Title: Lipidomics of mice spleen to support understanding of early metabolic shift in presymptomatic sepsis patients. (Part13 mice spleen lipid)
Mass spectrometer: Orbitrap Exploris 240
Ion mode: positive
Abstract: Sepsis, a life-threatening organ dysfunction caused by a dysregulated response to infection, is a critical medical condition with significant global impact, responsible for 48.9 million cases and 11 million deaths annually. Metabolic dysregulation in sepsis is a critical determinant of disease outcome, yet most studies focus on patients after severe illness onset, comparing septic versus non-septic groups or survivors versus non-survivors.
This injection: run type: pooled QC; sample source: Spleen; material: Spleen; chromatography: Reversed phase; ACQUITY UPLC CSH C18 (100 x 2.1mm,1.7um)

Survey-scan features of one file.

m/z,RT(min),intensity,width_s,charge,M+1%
840.157,4.03,6.3e5,3,-,-
878.209,4.03,6.1e5,5,1,79
711.201,4.03,5.8e5,4,1,70
896.219,4.03,5.8e5,4,1,75
598.117,4.03,5.5e5,3,-,-
836.543,4.05,1.8e6,8,1,55
538.181,4.08,5.4e6,5,1,47
598.145,4.08,2.7e6,5,1,60
657.227,4.08,1.6e6,9,-,-
447.099,4.08,6.9e5,5,1,45
398.399,4.08,6.1e5,4,-,-
664.286,4.09,1.2e6,4,1,61
908.294,4.09,8.8e5,6,1,88
880.261,4.09,8.3e5,3,1,71
441.298,4.09,5.5e5,13,-,-
684.202,4.10,9.7e5,5,-,-
419.316,4.10,9.0e5,17,-,-
723.143,4.11,5.3e6,5,1,68
685.186,4.11,5.0e6,4,1,71
577.127,4.11,3.7e6,4,1,52
489.055,4.11,2.7e6,4,1,48
613.165,4.11,9.9e5,3,-,-
637.184,4.11,9.3e5,3,1,65
717.231,4.11,8.3e5,4,-,-
431.068,4.11,7.6e5,5,1,32
729.226,4.11,6.8e5,3,-,-
312.326,4.11,6.2e5,2,-,-
445.120,4.12,5.9e6,6,1,40
744.261,4.12,5.3e6,5,1,60
707.170,4.12,4.9e6,4,1,70
758.276,4.12,4.6e6,5,1,59
356.070,4.13,1.1e6,7,-,-
203.086,4.14,2.2e6,5,-,-
610.239,4.14,1.8e6,4,1,60
716.229,4.14,1.4e6,6,-,-
718.228,4.14,7.1e5,6,-,-
227.450,4.14,6.9e5,5,-,-
285.010,4.14,5.2e5,5,-,-
299.062,4.15,7.4e6,5,1,20
638.270,4.15,6.3e6,5,-,-
536.165,4.15,2.5e6,4,1,39
209.102,4.15,2.3e6,4,-,-
281.053,4.15,2.2e6,5,-,-
598.285,4.15,2.1e6,5,-,-
415.037,4.15,1.9e6,4,-,-
579.197,4.15,1.8e6,5,1,58
623.236,4.15,1.6e6,3,-,-
622.238,4.15,1.3e6,4,-,-
598.302,4.15,1.1e6,4,-,-
357.066,4.15,1.0e6,5,-,-
601.148,4.15,5.7e5,10,-,-
639.273,4.16,5.0e6,4,1,63
617.152,4.16,3.5e6,5,1,52
601.180,4.16,1.2e6,4,-,-
223.060,4.16,1.2e6,3,-,-
359.028,4.16,1.2e6,4,-,-
652.285,4.16,9.5e5,4,-,-
766.158,4.16,8.6e5,4,-,-
492.405,4.16,6.5e5,18,-,-
651.121,4.16,6.4e5,10,-,-
850.178,4.17,1.6e6,4,-,-
1006.767,4.17,9.9e5,4,1,83
503.887,4.18,3.7e6,5,2,64
878.209,4.18,1.6e6,3,1,70
650.126,4.18,7.9e5,9,-,-
336.260,4.18,6.9e5,3,-,-
865.195,4.18,6.7e5,3,-,-
633.150,4.19,1.4e6,8,1,54
649.124,4.19,1.1e6,12,-,-
441.297,4.19,5.0e5,6,-,-
656.224,4.21,3.0e6,8,-,-
670.241,4.21,2.9e6,37,-,-
851.180,4.21,1.1e6,3,1,83
852.230,4.24,5.4e6,5,1,80
431.068,4.24,7.9e5,7,1,46
707.169,4.25,4.3e6,5,1,68
669.176,4.25,4.3e6,5,1,43
723.143,4.25,4.0e6,5,1,67
778.211,4.25,1.2e6,5,1,67
653.124,4.25,7.9e5,6,1,60
577.126,4.25,6.9e5,5,-,-
758.276,4.26,6.1e6,5,1,72
744.261,4.26,4.3e6,5,1,66
505.087,4.26,3.7e6,5,1,44
595.136,4.26,2.0e6,5,-,-
521.118,4.26,1.6e6,5,1,44
812.544,4.27,2.4e6,5,1,49
795.518,4.27,5.4e5,5,1,63
538.181,4.29,3.5e6,5,-,-
539.182,4.29,2.1e6,5,-,-
540.179,4.29,1.3e6,5,1,40
431.104,4.29,6.7e5,4,1,34
223.064,4.30,1.2e6,12,-,-
598.149,4.31,2.0e6,5,1,55
688.159,4.31,1.4e6,5,1,63
656.190,4.31,8.4e5,5,-,-
556.174,4.31,5.5e5,14,-,-
856.512,4.33,5.3e5,5,1,43
926.249,4.34,1.5e6,6,1,80
786.147,4.34,8.4e5,9,-,-
811.221,4.34,5.1e5,4,-,-
726.531,4.35,2.4e6,4,1,54
794.209,4.35,2.0e6,7,-,-
670.467,4.35,1.9e6,5,1,42
763.272,4.35,8.8e5,7,-,-
764.270,4.35,8.0e5,7,-,-
698.499,4.35,6.1e5,4,1,35
711.112,4.35,5.5e5,8,-,-
850.179,4.36,2.1e6,4,1,68
788.196,4.36,1.9e6,7,1,73
878.210,4.36,9.2e5,6,1,86
763.110,4.36,8.7e5,7,-,-
731.141,4.36,8.5e5,8,-,-
764.106,4.36,8.3e5,5,-,-
776.194,4.36,6.8e5,7,1,64
864.196,4.36,6.4e5,5,-,-
865.195,4.36,6.2e5,5,-,-
843.077,4.36,5.6e5,5,1,73
866.194,4.36,5.5e5,5,1,50
714.250,4.37,4.4e6,4,-,-
715.251,4.37,3.3e6,4,1,71
429.089,4.37,2.1e6,9,1,34
313.114,4.37,5.1e5,4,-,-
795.208,4.38,6.5e5,8,-,-
727.143,4.39,6.4e6,7,1,73
783.110,4.39,5.9e6,7,1,68
852.230,4.39,4.2e6,5,1,75
804.227,4.39,3.9e6,7,1,72
793.211,4.39,3.4e6,7,-,-
818.242,4.40,3.2e6,8,1,83
762.271,4.40,1.6e6,9,-,-
767.135,4.40,1.2e6,5,1,70
822.236,4.40,1.2e6,9,1,78
713.110,4.40,5.1e5,4,-,-
836.253,4.41,5.0e6,5,1,75
745.154,4.41,3.4e6,4,1,57
808.223,4.41,2.3e6,9,1,69
785.147,4.41,1.1e6,10,-,-
503.887,4.41,1.1e6,5,2,98
801.121,4.41,7.2e5,10,1,68
577.127,4.41,6.4e5,7,-,-
758.276,4.42,6.5e6,5,1,76
788.543,4.42,2.6e6,4,1,44
632.223,4.42,6.4e5,6,1,58
787.146,4.42,6.3e5,5,1,53
496.472,4.42,5.7e5,5,-,-
771.517,4.44,7.4e5,5,1,59
657.191,4.45,5.5e5,6,-,-
239.095,4.46,2.7e6,5,-,-
535.170,4.46,2.1e6,5,-,-
1028.227,4.46,1.9e6,5,1,95
536.170,4.46,1.2e6,9,-,-
537.170,4.46,7.3e5,5,-,-
972.164,4.47,5.6e6,9,1,83
221.084,4.47,2.1e6,5,-,-
926.248,4.47,1.3e6,5,1,90
580.228,4.48,3.4e6,5,1,56
573.125,4.48,7.5e5,5,1,30
431.068,4.49,2.1e6,5,1,37
422.399,4.49,1.9e6,5,1,25
506.087,4.50,8.0e5,5,-,-
857.615,4.50,6.0e5,3,1,59
507.084,4.50,5.1e5,5,-,-
822.482,4.51,4.6e6,5,1,61
829.583,4.51,2.4e6,4,1,49
843.598,4.51,6.8e5,4,-,-
714.249,4.52,2.3e6,5,-,-
715.251,4.52,1.8e6,4,1,69
1000.194,4.53,1.1e6,8,-,-
672.130,4.53,6.1e5,28,-,-
688.197,4.53,5.5e5,5,-,-
823.604,4.54,9.9e5,5,1,50
893.263,4.54,8.2e5,5,1,58
892.263,4.54,6.5e5,4,-,-
763.220,4.54,5.6e5,4,1,61
299.062,4.55,7.5e6,5,-,-
202.078,4.55,7.1e6,5,1,9
297.082,4.55,5.5e6,5,-,-
376.313,4.55,4.5e6,3,2,39
751.619,4.55,3.9e6,5,1,50
836.201,4.55,2.4e6,7,-,-
837.199,4.55,2.2e6,5,1,74
225.043,4.55,1.1e6,5,-,-
301.059,4.55,1.1e6,5,-,-
1002.193,4.55,1.0e6,8,1,61
412.305,4.55,7.1e5,5,2,41
355.070,4.57,5.5e6,5,1,30
654.210,4.57,3.5e6,5,1,62
633.092,4.57,2.0e6,5,1,63
638.179,4.57,2.0e6,3,1,43
300.061,4.57,1.8e6,5,-,-
281.051,4.57,1.6e6,5,1,18
203.086,4.57,1.5e6,5,-,-
373.081,4.57,1.3e6,5,1,34
298.082,4.57,1.2e6,5,-,-
791.213,4.57,1.1e6,3,-,-
1001.194,4.57,9.2e5,8,-,-
224.128,4.57,9.1e5,16,-,-
762.216,4.57,7.0e5,5,-,-
626.180,4.58,1.7e6,5,1,56
